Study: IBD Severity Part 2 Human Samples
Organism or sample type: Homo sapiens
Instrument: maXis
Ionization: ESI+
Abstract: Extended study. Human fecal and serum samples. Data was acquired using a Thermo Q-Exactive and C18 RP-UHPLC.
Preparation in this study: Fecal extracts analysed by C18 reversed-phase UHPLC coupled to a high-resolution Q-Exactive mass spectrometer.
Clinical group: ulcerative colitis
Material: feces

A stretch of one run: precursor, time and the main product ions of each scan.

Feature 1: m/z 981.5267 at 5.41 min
441.3658: 672
523.1292: 999
622.0311: 527
749.3019: 736
862.2034: 545

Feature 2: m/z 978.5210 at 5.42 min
644.0092: 999
749.1194: 697
828.5695: 624
903.5985: 624

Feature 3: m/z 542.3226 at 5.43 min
136.0394: 109
162.1125: 252
199.1485: 114
209.1333: 100
227.1430: 258
235.1491: 112
236.0916: 164
253.1599: 125
317.2261: 301
335.2371: 999
336.2416: 298
353.2469: 400
354.2517: 137
488.2793: 252
489.2844: 108
506.2890: 224
507.2920: 93
524.3015: 113

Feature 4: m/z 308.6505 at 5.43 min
105.0695: 135
107.0862: 306
121.0310: 288
157.0968: 169
163.1080: 153
178.0467: 147
210.0077: 230
210.0791: 128
228.0173: 247
234.0065: 165
245.1018: 133
269.0817: 141
273.1234: 369
280.0905: 247
282.1313: 714
291.1352: 999
293.1358: 165
300.1405: 320

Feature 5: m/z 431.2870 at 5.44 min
91.0549: 37
105.0694: 50
107.0836: 47
133.1030: 92
143.0850: 41
161.1336: 41
185.1312: 49
199.1509: 62
213.1667: 59
227.1843: 58
355.2644: 375
356.2672: 88
393.2059: 69
394.2176: 60
411.2208: 169
412.2344: 67
413.2351: 62
429.2575: 999

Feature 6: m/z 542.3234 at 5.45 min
136.0392: 90
199.1475: 88
227.1429: 208
236.0923: 132
243.1377: 181
253.1599: 143
307.2432: 195
317.2263: 294
335.2373: 999
336.2405: 290
353.2479: 678
354.2511: 162
371.2578: 112
488.2812: 228
489.2819: 91
506.2907: 195
507.2935: 82
524.2999: 139

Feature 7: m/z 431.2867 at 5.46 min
105.0687: 80
145.1012: 106
147.1169: 184
159.1174: 92
171.1160: 85
199.1493: 101
213.1645: 112
227.1804: 98
245.1542: 81
355.2638: 999
356.2671: 513
357.2689: 85
393.2087: 320
394.2140: 119
411.2223: 507
412.2277: 265
429.2362: 585
429.2563: 695

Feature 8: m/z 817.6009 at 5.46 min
245.1544: 14
319.2425: 13
337.2523: 39
355.2637: 950
356.2667: 253
357.2704: 31
371.2590: 31
373.2740: 999
374.2775: 272
375.2799: 43
391.2845: 42
392.2878: 14
799.5714: 17

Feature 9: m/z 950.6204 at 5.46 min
335.2337: 18
353.2479: 39
371.2582: 22
389.2695: 31
488.2798: 43
494.7801: 16
495.2796: 14
506.2887: 113
507.2949: 31
524.3007: 397
525.3058: 130
526.3093: 16
542.3110: 999
543.3133: 315
544.3174: 65
545.3201: 22
698.9148: 19
699.4262: 17

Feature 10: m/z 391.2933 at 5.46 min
93.0699: 169
95.0854: 236
105.0700: 258
107.0854: 260
119.0850: 283
131.0852: 171
133.1020: 285
145.1017: 393
147.1169: 270
159.1172: 352
161.1324: 218
173.1322: 180
199.1484: 331
213.1638: 489
227.1812: 165
247.1704: 160
355.2636: 999
356.2672: 284

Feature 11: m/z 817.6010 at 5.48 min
245.1539: 15
319.2440: 12
337.2535: 39
338.2560: 10
355.2637: 999
356.2666: 274
357.2716: 38
371.2580: 28
373.2742: 919
374.2769: 247
375.2799: 33
391.2850: 40

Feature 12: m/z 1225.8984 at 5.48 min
355.2645: 101
356.2666: 26
373.2739: 499
374.2779: 99
375.2738: 10
391.2831: 56
392.2855: 13
409.2925: 11
781.5607: 38
782.5654: 17
783.5620: 10
799.5742: 130
800.5803: 53
801.5756: 16
817.5817: 999
818.5862: 519
819.5874: 144
820.5928: 26

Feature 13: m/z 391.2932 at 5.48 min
105.0698: 338
107.0851: 271
109.1008: 145
119.0855: 308
121.1016: 181
131.0855: 242
133.1012: 431
145.1007: 258
147.1158: 257
159.1165: 426
161.1326: 260
171.1171: 159
173.1321: 191
185.1316: 181
199.1475: 255
213.1644: 514
355.2638: 999
356.2684: 234

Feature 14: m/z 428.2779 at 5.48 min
147.1176: 20
159.1168: 16
161.1333: 14
199.1489: 28
213.1626: 22
227.1448: 18
227.1804: 18
241.1960: 13
245.1562: 40
261.1868: 22
319.2415: 17
337.2534: 48
355.2635: 999
356.2657: 260
357.2680: 47
373.2743: 73
374.2740: 17
411.2181: 24

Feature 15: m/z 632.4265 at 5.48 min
337.2527: 38
355.2629: 999
356.2671: 268
357.2728: 31
373.2748: 391
374.2779: 109
401.2513: 34
410.2613: 41
419.2674: 34
419.7607: 39
428.2694: 42
428.7673: 34
431.2742: 117
437.2748: 53
465.2503: 107
466.2602: 31
483.2584: 31
623.9083: 49

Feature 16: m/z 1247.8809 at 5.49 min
426.3214: 38
427.3229: 23
429.2654: 23
430.2683: 14
431.2769: 235
432.2838: 70
632.4089: 28
817.5853: 35
818.5876: 52
819.5974: 41
835.6113: 31
836.5928: 16
837.5541: 27
839.5645: 999
840.5667: 585
841.5694: 164
842.5728: 41
855.5245: 26

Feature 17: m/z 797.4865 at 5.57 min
141.0190: 267
159.0276: 140
163.0610: 290
177.1647: 77
189.1641: 88
203.1800: 187
217.1959: 133
221.1927: 97
247.2052: 83
339.0926: 73
405.3506: 102
423.3615: 999
424.3659: 273
441.3727: 931
442.3782: 274
443.3833: 70
599.3930: 139
600.3967: 97

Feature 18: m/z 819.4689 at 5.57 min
109.0994: 155
189.1625: 172
289.9965: 116
361.0745: 999
423.3518: 173
427.2251: 167
475.7819: 124

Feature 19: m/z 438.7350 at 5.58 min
135.1158: 50
149.1332: 57
175.1482: 93
198.0315: 56
203.1795: 86
207.0333: 136
217.1973: 56
261.0278: 166
279.0390: 305
335.0292: 999
336.0334: 116
353.0374: 75
395.0505: 107
413.0617: 79
418.2062: 72
427.2156: 347
427.7162: 171
428.2190: 63

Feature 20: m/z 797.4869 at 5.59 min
141.0182: 303
145.0494: 94
159.0287: 126
163.0601: 294
177.0404: 95
201.1654: 80
203.1793: 171
207.1761: 97
217.1955: 113
221.1907: 106
233.1911: 76
247.2086: 82
405.3532: 170
423.3622: 999
424.3661: 330
441.3729: 913
442.3771: 389
599.3949: 170

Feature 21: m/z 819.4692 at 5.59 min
145.0524: 171
163.1504: 177
177.1673: 187
343.0630: 157
361.0775: 999
377.0399: 207
418.2123: 378
423.3649: 319
427.2156: 555
441.3673: 212
735.4164: 173
816.4407: 193

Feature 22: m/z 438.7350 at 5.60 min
109.1028: 64
119.0864: 57
135.1166: 66
161.1326: 74
163.1469: 61
175.1469: 57
198.0288: 92
203.1812: 57
207.0326: 127
261.0272: 149
279.0401: 269
335.0294: 999
336.0327: 158
353.0379: 145
395.0504: 86
423.3627: 74
427.2168: 351
427.7205: 129

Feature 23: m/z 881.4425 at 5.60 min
395.0481: 29
835.4163: 230
836.4216: 186
837.4219: 44
841.4373: 154
842.4444: 96
853.4254: 999
854.4263: 497
855.4293: 85
855.4876: 33

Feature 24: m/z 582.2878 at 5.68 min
99.9859: 657
127.0381: 648
425.8285: 527
497.0829: 805
557.1006: 684
562.2496: 999
562.7516: 989
574.2840: 730

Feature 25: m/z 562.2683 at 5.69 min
136.0417: 63
290.1446: 53
337.2519: 342
338.2563: 74
490.2946: 999
491.3037: 297
492.3009: 51
493.3010: 48
508.3031: 276
509.3053: 114
526.3185: 102
527.2773: 73
544.3322: 55
545.7875: 58
547.2651: 54
554.3065: 119
554.7913: 71
559.3165: 54

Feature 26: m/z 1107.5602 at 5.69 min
490.2964: 19
491.3094: 17
508.3101: 18
526.3205: 35
527.3289: 18
544.3277: 119
545.3358: 21
566.3095: 999
567.3107: 330
568.3149: 60
588.3008: 18

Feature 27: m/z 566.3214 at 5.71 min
159.1170: 75
199.1484: 79
209.1327: 82
213.1634: 78
227.1436: 127
236.0911: 154
319.2423: 185
337.2525: 491
338.2570: 131
490.2962: 673
491.2988: 239
520.2681: 76
530.2874: 178
531.2914: 75
546.2541: 118
548.2973: 999
549.3019: 353
564.2650: 377

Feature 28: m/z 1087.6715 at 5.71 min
337.2537: 26
490.2953: 334
491.2981: 95
492.3038: 21
508.3057: 362
509.3102: 116
510.3100: 22
526.3164: 457
527.3192: 149
528.3220: 32
544.3265: 999
545.3300: 329
546.3328: 65

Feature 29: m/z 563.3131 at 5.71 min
236.0916: 38
319.2417: 74
337.2535: 260
338.2563: 75
490.2950: 999
491.2985: 355
492.3004: 66
508.3063: 187
509.3109: 66
526.3145: 63
527.3213: 35
536.2847: 37
545.2881: 56
545.7896: 47
546.2538: 64
548.2985: 80
554.2949: 74
554.7985: 39

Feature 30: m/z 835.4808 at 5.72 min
337.2520: 85
338.2500: 33
490.2958: 899
491.2987: 319
492.3041: 75
508.3061: 663
509.3092: 290
510.3190: 49
526.3159: 727
527.3192: 306
528.3202: 48
544.3264: 999
545.3302: 303
546.3347: 92
563.2961: 81
563.7986: 33
566.3090: 65
582.2739: 40

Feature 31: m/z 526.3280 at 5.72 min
107.0854: 156
145.1004: 264
159.1170: 228
185.1342: 228
199.1477: 241
209.1324: 203
211.1493: 268
213.1662: 319
218.0813: 236
227.1441: 486
227.1788: 230
236.0921: 599
295.2430: 213
319.2428: 463
337.2524: 960
338.2573: 155
490.2946: 999
491.3000: 375

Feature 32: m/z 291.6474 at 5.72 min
81.0702: 587
105.0698: 966
107.0866: 999
119.0856: 823
121.1019: 673
131.0856: 492
133.1000: 545
145.1016: 715
147.1173: 528
185.1340: 419
210.0093: 414
213.1645: 324
228.0188: 507
246.0282: 427
265.1217: 492
274.1318: 691
280.0864: 355
283.1373: 452

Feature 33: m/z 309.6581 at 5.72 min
81.0701: 142
91.0548: 147
93.0694: 216
95.0842: 160
105.0701: 351
107.0849: 340
119.0850: 340
121.1017: 175
133.1013: 122
145.1010: 246
159.1173: 207
191.9965: 125
228.0165: 215
265.1226: 120
274.1320: 719
283.1374: 563
292.1417: 999
301.1460: 298

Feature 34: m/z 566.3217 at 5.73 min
159.1169: 78
213.1658: 63
227.1436: 139
236.0933: 141
319.2426: 149
320.2484: 63
337.2534: 389
338.2560: 138
490.2952: 624
491.2964: 258
492.3046: 82
530.2890: 194
531.2894: 73
546.2516: 130
548.2986: 999
549.3009: 382
550.3038: 68
564.2682: 290

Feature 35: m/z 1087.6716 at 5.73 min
337.2542: 26
490.2957: 339
491.3001: 97
492.3020: 16
508.3052: 368
509.3103: 113
510.3120: 25
526.3163: 481
527.3218: 137
528.3221: 33
542.3089: 16
544.3270: 999
545.3300: 317
546.3345: 78
547.3386: 12

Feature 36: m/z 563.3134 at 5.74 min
227.1438: 33
236.0913: 31
319.2413: 72
337.2525: 269
338.2560: 73
490.2969: 999
491.2997: 342
492.3042: 57
508.3041: 174
509.3130: 61
510.3117: 30
526.3171: 73
545.2892: 35
545.7916: 37
546.2552: 40
548.3005: 99
554.2957: 46
554.7974: 34

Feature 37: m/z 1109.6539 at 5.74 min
490.2952: 24
491.3031: 20
508.3026: 26
509.3087: 10
526.3181: 27
527.3157: 27
544.3268: 81
545.3284: 42
546.3358: 11
564.2949: 44
565.3032: 12
566.3103: 999
567.3113: 321
568.3153: 60

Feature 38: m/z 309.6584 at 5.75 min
81.0699: 249
95.0853: 179
105.0703: 424
107.0849: 346
119.0843: 179
131.0858: 198
133.1010: 471
135.1167: 170
145.1016: 243
147.1178: 238
159.1186: 160
210.0047: 253
234.0011: 170
261.1425: 162
265.1234: 329
274.1327: 999
283.1352: 579
292.1421: 738

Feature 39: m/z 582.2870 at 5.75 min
197.0804: 582
355.2608: 999
457.1538: 562
520.2635: 970
538.2874: 621
579.3641: 737
580.2586: 931

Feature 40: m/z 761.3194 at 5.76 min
209.0824: 33
299.1411: 999
300.1409: 413
301.1535: 55
333.1252: 31
475.1707: 911
476.1720: 163
477.1743: 85
583.2583: 80
584.2656: 37
588.2843: 56
684.2391: 37

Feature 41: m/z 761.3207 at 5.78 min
140.0677: 37
299.1389: 999
300.1432: 132
453.4171: 25
475.1711: 507
476.1727: 212
477.1777: 72
508.9089: 23
695.2030: 23

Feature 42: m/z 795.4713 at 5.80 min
141.0190: 315
163.0617: 158
175.1494: 82
177.0387: 90
187.1483: 115
189.1640: 105
193.1591: 77
207.1752: 78
219.1767: 80
233.1909: 77
245.1902: 192
259.2046: 80
409.3446: 89
421.3472: 630
422.3474: 95
439.3573: 999
440.3616: 311
597.3862: 81

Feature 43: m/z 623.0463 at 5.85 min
289.9413: 55
331.9533: 89
351.9641: 68
393.9709: 151
413.9782: 116
415.9737: 145
455.9900: 152
457.9902: 52
475.9925: 173
477.9897: 344
540.0057: 999
541.0109: 148
558.0182: 278

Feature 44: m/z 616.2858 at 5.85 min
172.9390: 221
195.9553: 196
213.9661: 265
226.9515: 199
347.0444: 187
351.9573: 187
395.2290: 448
396.2274: 280
413.2348: 280
414.2412: 454
415.9732: 302
431.2347: 324
455.9853: 230
475.9914: 436
493.1929: 514
494.1961: 442
511.1958: 971
540.0052: 999

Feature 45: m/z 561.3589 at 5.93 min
123.1176: 134
130.0502: 117
429.7371: 104
450.5439: 100
485.0272: 102
497.3362: 145
498.3251: 100
515.3311: 296
516.3427: 137
525.3254: 119
533.3417: 147
534.3384: 102
543.3380: 999
544.3433: 491
545.1381: 110

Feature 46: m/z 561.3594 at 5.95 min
80.9473: 260
133.1015: 256
185.0462: 220
316.8701: 238
330.0969: 220
434.1512: 363
479.3186: 206
497.3289: 615
498.3215: 220
500.3772: 416
516.3364: 320
525.3405: 256
526.3338: 309
533.3579: 235
543.3356: 999
544.3345: 377

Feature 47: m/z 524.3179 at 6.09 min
136.0365: 120
159.1187: 150
161.1323: 115
191.1436: 206
199.1487: 150
213.1633: 127
236.0920: 302
319.2439: 148
335.2389: 150
337.2523: 653
338.2567: 138
339.2691: 125
355.2655: 244
490.2973: 827
491.2972: 163
492.3093: 130
508.3053: 999
509.3090: 234

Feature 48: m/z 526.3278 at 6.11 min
121.1017: 160
133.1010: 145
136.0395: 184
147.1162: 171
159.1168: 188
161.1325: 247
177.1270: 201
213.1645: 156
218.0814: 200
236.0922: 295
319.2407: 211
337.2533: 559
355.2643: 285
490.2943: 679
491.2986: 217
492.3102: 181
508.3057: 999
509.3100: 393

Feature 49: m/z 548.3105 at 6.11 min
131.0895: 168
175.1080: 146
175.1467: 203
201.1644: 233
321.2483: 170
338.2572: 161
339.2671: 201
411.2239: 146
460.7601: 159
490.3055: 183
492.3062: 543
508.3039: 297
527.7741: 192
530.2932: 999
531.2928: 536
532.3088: 672
533.3022: 225
538.2822: 238

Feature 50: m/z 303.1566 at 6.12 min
56.9667: 168
88.0776: 156
95.0829: 189
106.0842: 257
107.0857: 137
136.0401: 247
159.1185: 206
191.9994: 182
196.1115: 274
210.0071: 151
233.1297: 200
270.1496: 142
274.1302: 158
283.1399: 350
284.2986: 446
285.2972: 153
292.1426: 999
301.1438: 193

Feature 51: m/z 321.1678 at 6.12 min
133.1048: 179
165.0900: 175
190.7791: 139
197.0807: 164
210.0106: 148
215.1766: 139
228.0167: 160
257.1675: 204
261.1414: 306
274.1317: 219
283.1407: 371
292.1411: 999
294.9614: 137
301.1485: 421

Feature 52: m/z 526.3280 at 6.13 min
133.1016: 130
136.0398: 150
147.1165: 144
159.1156: 230
161.1329: 181
175.1483: 128
213.1655: 171
218.0835: 153
236.0929: 310
319.2431: 149
337.2517: 634
338.2561: 166
355.2643: 265
490.2943: 609
491.2991: 249
492.3068: 135
508.3061: 999
509.3076: 382

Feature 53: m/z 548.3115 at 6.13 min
90.9783: 106
304.1658: 83
339.2685: 110
340.2759: 152
355.2660: 123
447.2312: 90
490.2962: 167
492.3021: 88
493.3153: 83
502.2575: 128
530.2841: 655
531.2886: 226
532.3015: 999
533.2967: 167
535.2615: 99

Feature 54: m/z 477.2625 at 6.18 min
107.0850: 11
175.1491: 14
357.2754: 11
395.2258: 166
396.2291: 42
397.2266: 11
413.2367: 246
414.2357: 71
431.2473: 676
432.2503: 160
433.2496: 32
435.2399: 14
449.2580: 999
450.2617: 246
451.2633: 51
452.2708: 16
467.2682: 178
468.2731: 33

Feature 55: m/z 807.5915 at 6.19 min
357.2794: 156
358.2838: 37
359.2861: 10
415.2821: 999
416.2845: 234
417.2881: 47
433.2928: 215
434.2957: 49
435.3010: 11
449.2601: 39
787.5200: 16
805.5274: 27

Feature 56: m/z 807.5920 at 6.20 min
357.2789: 178
358.2827: 38
415.2825: 999
416.2855: 252
417.2863: 35
431.2495: 17
433.2928: 226
434.2962: 64
435.2993: 14
449.2564: 36
787.5153: 16
805.5371: 24

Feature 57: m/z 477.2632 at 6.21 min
135.1167: 11
147.1155: 17
357.2800: 21
395.2270: 154
396.2303: 36
413.2380: 257
414.2411: 60
431.2464: 722
432.2505: 210
433.2559: 47
449.1956: 14
449.2580: 999
450.2625: 250
451.2602: 65
453.2506: 16
467.2694: 121
468.2731: 64
469.2668: 12

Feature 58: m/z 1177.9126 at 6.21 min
339.2657: 10
357.2793: 999
358.2832: 251
359.2858: 57
375.2878: 395
376.2909: 103
377.3009: 17
393.2999: 66
394.3047: 18
415.2881: 14
713.5477: 11
749.5736: 57
750.5641: 15
767.5912: 30
785.5928: 200
786.5961: 114
787.5942: 31
788.6055: 14

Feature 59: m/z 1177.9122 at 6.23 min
357.2796: 999
358.2845: 267
359.2790: 58
375.2899: 266
376.2838: 105
393.2984: 146
394.3068: 55
750.5767: 65
767.6046: 60
785.5959: 340
786.5938: 210
787.6054: 77

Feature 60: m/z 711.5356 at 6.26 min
215.1827: 135
244.2093: 57
319.2260: 95
339.2665: 55
340.2674: 57
357.2797: 999
358.2850: 291
446.3520: 60
